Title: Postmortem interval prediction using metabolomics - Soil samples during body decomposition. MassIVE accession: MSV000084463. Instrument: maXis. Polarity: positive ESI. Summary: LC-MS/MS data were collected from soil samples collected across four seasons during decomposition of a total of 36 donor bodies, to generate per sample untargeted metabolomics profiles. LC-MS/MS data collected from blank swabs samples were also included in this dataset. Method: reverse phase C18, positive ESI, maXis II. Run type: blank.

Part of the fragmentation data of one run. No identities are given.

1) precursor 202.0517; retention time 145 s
95.088:64 96.087:100 121.067:72 141.060:67 152.157:60 158.110:16 160.997:30

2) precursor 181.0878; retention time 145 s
139.116:46 141.965:57 148.998:100 159.970:64

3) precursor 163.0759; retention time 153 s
105.035:14 163.077:100

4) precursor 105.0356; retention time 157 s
105.009:15 105.035:100 105.182:3 105.475:5

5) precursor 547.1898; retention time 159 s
117.954:2 231.105:3 233.071:15 234.063:2 236.955:3 285.054:2 337.102:100 338.044:2 338.109:18 339.099:3

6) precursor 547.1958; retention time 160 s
233.077:15 336.977:4 337.020:5 337.106:100 338.061:3 338.113:14 339.071:2 339.109:6

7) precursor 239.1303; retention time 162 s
105.894:8 109.088:21 117.077:9 133.048:18 133.091:12 135.068:23 135.088:22 161.091:17 163.075:100 165.083:17 221.117:20 223.134:17

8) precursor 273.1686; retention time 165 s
117.047:77 149.043:38 239.208:100 271.141:52

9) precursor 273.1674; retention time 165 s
115.072:13 143.175:5 201.146:9 215.179:11 221.078:12 244.020:6 251.064:7 262.084:13 271.109:9 271.150:10 271.324:10 273.168:100

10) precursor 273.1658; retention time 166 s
105.016:5 106.029:7 216.075:9 217.154:5 221.191:6 224.920:8 239.202:4 249.064:7 251.048:6 251.086:7 253.211:5 254.217:5 255.228:8 267.082:8 271.155:8 273.164:100

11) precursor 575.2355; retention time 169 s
197.025:5 219.076:5 233.080:22 235.047:8 238.959:5 243.108:5 249.153:7 261.079:9 261.112:33 262.107:16 283.031:9 337.013:11 337.104:62 338.095:16 338.117:13 365.020:5 365.072:7 365.135:100 366.101:5 366.136:30 367.128:7 389.017:4

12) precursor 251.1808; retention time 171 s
117.076:70 117.090:100 118.049:40 139.039:47 151.149:30 158.123:45 160.948:32 175.124:37 175.139:46 233.081:38 233.155:28 237.026:63 246.929:42

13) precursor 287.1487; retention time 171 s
215.112:12 235.051:8 239.232:15 245.064:8 251.202:8 263.079:3 287.148:100

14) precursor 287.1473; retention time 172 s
210.119:12 215.035:9 215.104:7 215.128:9 230.941:6 268.154:10 271.119:10 283.079:6 287.145:100

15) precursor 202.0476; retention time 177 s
105.016:17 198.141:23 202.044:100

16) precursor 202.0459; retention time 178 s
99.039:4 159.044:17 167.098:16 170.120:23 183.109:15 185.072:23 202.049:100

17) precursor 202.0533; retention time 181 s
114.044:10 138.126:11 143.080:18 148.130:9 185.111:4 188.117:15 202.051:100

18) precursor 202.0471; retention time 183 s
87.099:12 153.129:5 179.993:7 188.114:19 202.048:100

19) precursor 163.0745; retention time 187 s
105.034:44 163.077:100

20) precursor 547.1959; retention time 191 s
190.970:2 233.082:11 234.084:5 261.119:2 303.098:2 337.039:11 337.103:100 338.108:28 338.160:3 339.088:2

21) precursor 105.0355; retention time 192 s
77.034:16 105.039:100

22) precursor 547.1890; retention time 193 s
233.051:5 233.079:14 235.057:2 337.105:100 338.028:3 338.100:17 339.122:5

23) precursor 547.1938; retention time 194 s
233.079:8 336.975:4 337.048:11 337.104:100 337.167:2 338.106:19

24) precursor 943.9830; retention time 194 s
349.973:5 366.143:4 378.936:3 424.477:1 451.475:8 454.123:5 511.074:2 545.935:4 546.956:3 626.289:3 641.224:4 664.344:2 840.872:6 849.646:2 902.006:3 928.180:2 928.932:1 940.944:3 943.984:100

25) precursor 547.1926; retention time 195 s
128.009:3 164.966:2 233.047:2 233.077:18 234.077:4 333.736:2 336.884:3 337.023:3 337.103:100 337.230:2 337.258:2 338.108:15 339.114:3 545.287:2

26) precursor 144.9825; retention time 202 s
81.032:18 89.061:7 103.960:17 103.997:14 121.967:60 122.024:21 122.978:15 127.077:17 131.965:9 140.031:15 144.986:100

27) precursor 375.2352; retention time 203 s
149.064:18 183.212:2 251.025:5 273.059:6 327.224:6 339.221:7 346.025:6 358.268:8 371.150:5 373.159:6 373.208:6 375.235:100

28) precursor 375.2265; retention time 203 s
149.044:8 163.967:33 195.121:32 233.080:100 262.067:25 278.128:23 293.159:26 313.201:22 331.227:32 337.104:27 341.172:26 342.116:20

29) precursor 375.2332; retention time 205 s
149.061:13 160.990:6 163.079:6 233.068:5 303.031:10 322.081:4 327.219:2 345.223:6 375.236:100

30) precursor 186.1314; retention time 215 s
107.055:20 127.074:13 161.962:9 163.117:89 164.111:6 181.104:20 181.131:20 182.120:18 186.128:100

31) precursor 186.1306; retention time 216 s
85.068:25 127.094:49 163.088:67 163.115:100 163.971:14 164.108:16 164.128:19 167.102:28 168.112:26 170.050:13 176.973:23 179.985:26 181.104:32 181.131:16

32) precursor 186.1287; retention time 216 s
99.060:28 123.079:31 145.099:20 163.080:13 163.115:100 164.118:22 167.125:19 167.139:26 169.124:24 181.077:18 181.114:69

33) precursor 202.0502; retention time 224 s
201.074:12 202.019:17 202.053:100 202.091:3

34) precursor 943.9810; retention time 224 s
236.959:5 252.211:4 285.103:6 306.876:3 337.125:4 414.739:4 415.082:4 438.002:2 453.949:4 559.996:5 627.021:3 664.300:3 667.291:2 788.999:3 829.737:2 843.570:3 906.194:3 943.985:100

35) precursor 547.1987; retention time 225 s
233.078:17 336.958:2 337.105:100 338.108:17 389.043:2

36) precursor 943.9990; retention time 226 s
245.940:2 379.200:5 382.997:6 386.905:4 421.183:3 565.960:3 589.984:2 628.926:3 631.253:3 677.162:4 716.489:5 717.997:4 731.032:5 732.806:3 765.793:4 849.445:4 868.749:4 889.039:9 943.994:100

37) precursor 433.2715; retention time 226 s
197.980:97 234.094:91 244.928:59 255.984:100 256.160:31 355.180:78 365.022:50 365.140:99 403.045:25 405.010:56 407.963:43 411.064:60

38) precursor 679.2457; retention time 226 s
337.104:47 338.111:7 339.115:2 365.054:3 365.136:100 366.143:18 367.141:4

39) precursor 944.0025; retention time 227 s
160.993:100 241.060:59 327.235:45 333.983:29 337.098:75 339.215:94 433.935:55 481.000:30 510.893:45 623.253:48 629.415:77 630.269:46 654.182:49 667.302:54 789.934:59 888.129:42 902.003:35 902.022:59

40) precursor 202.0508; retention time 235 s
116.979:5 123.119:14 202.048:100

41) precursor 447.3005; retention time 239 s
149.029:50 233.074:41 271.130:25 315.113:22 337.112:50 389.126:16 391.717:11 429.332:16 445.177:37 445.238:100

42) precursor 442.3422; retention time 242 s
101.070:11 118.068:10 175.137:11 202.962:11 233.039:11 233.082:27 233.145:7 233.177:18 251.187:10 259.052:14 291.198:11 309.204:11 323.079:10 366.153:8 421.156:2 422.935:10 423.167:12 425.132:10 425.231:9 425.256:12 425.304:100 426.310:25

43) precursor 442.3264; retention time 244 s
117.092:15 161.090:23 164.077:22 173.091:20 175.133:31 193.118:14 193.138:18 233.080:90 233.167:19 233.242:18 267.060:25 291.209:20 334.967:18 337.051:30 349.255:43 399.059:14 417.098:13 425.206:25 425.310:100 426.283:16 427.308:23 442.333:18

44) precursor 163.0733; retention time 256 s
105.033:100

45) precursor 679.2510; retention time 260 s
337.017:3 337.105:74 338.111:9 339.099:3 365.047:8 365.133:100 366.065:3 366.136:27 367.145:6

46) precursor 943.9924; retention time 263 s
155.803:2 337.132:4 338.083:6 391.086:2 397.074:5 430.130:4 441.743:4 483.129:3 560.486:4 564.875:2 584.914:4 627.090:3 657.091:5 665.065:5 822.044:4 941.620:3 943.995:100

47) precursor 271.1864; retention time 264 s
157.127:4 188.032:6 219.048:6 271.185:100

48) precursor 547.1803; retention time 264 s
160.975:2 233.079:16 234.077:2 236.939:3 265.980:4 336.855:4 337.010:4 337.104:100 338.104:30 365.138:2

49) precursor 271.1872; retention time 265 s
109.095:7 178.881:6 224.215:4 235.179:5 264.982:6 271.185:100

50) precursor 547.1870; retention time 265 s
233.074:14 237.976:2 271.108:2 337.049:5 337.105:100 337.154:2 338.103:14 391.071:2 429.960:2 528.396:3

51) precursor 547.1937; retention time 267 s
233.078:11 234.086:3 337.105:100 338.052:4 338.108:19 339.108:3 342.990:3 526.506:3

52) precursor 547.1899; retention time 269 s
233.081:11 234.095:2 245.059:3 250.906:2 318.114:2 336.961:3 337.019:5 337.102:100 338.026:3 338.102:20 339.077:4 340.081:2 513.045:2 527.086:2 527.388:2

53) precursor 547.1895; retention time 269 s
114.966:3 195.090:3 229.070:2 230.882:2 233.077:15 234.086:4 315.207:3 337.034:6 337.102:100 338.007:2 338.078:8 338.109:19 339.088:3 339.117:2 526.992:2

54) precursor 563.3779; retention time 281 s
97.104:1 199.204:1 249.154:1 251.128:1 253.138:1 295.006:1 337.055:2 337.085:2 337.119:1 338.115:1 365.087:1 365.123:2 409.277:1 420.902:1 429.306:1 454.979:1 505.236:1 516.008:1 524.051:1 527.155:1 546.532:1 563.374:100

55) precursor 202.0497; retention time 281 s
105.040:16 202.050:100

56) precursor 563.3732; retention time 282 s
196.000:3 246.078:2 249.142:2 265.246:2 330.825:2 337.101:7 354.101:2 365.139:5 366.117:1 389.087:1 430.840:1 439.130:2 478.714:1 501.277:1 501.554:1 523.108:1 543.418:2 561.312:1 563.376:100

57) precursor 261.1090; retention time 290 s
219.111:100 259.254:80

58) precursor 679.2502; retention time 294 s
337.013:3 337.106:58 338.106:8 365.135:100 366.135:17 367.147:4

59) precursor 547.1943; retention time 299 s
233.041:6 233.082:10 234.078:6 337.104:100 337.843:2 338.094:9 338.117:11 339.066:2 525.971:2 530.273:2

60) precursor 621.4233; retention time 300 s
269.935:2 274.928:4 279.168:1 291.895:2 295.032:2 307.167:3 317.210:3 336.945:2 337.098:5 351.016:3 367.132:2 407.031:2 415.971:3 451.737:3 477.999:2 490.598:2 493.994:2 535.042:2 545.377:2 547.073:2 606.229:2 621.417:100
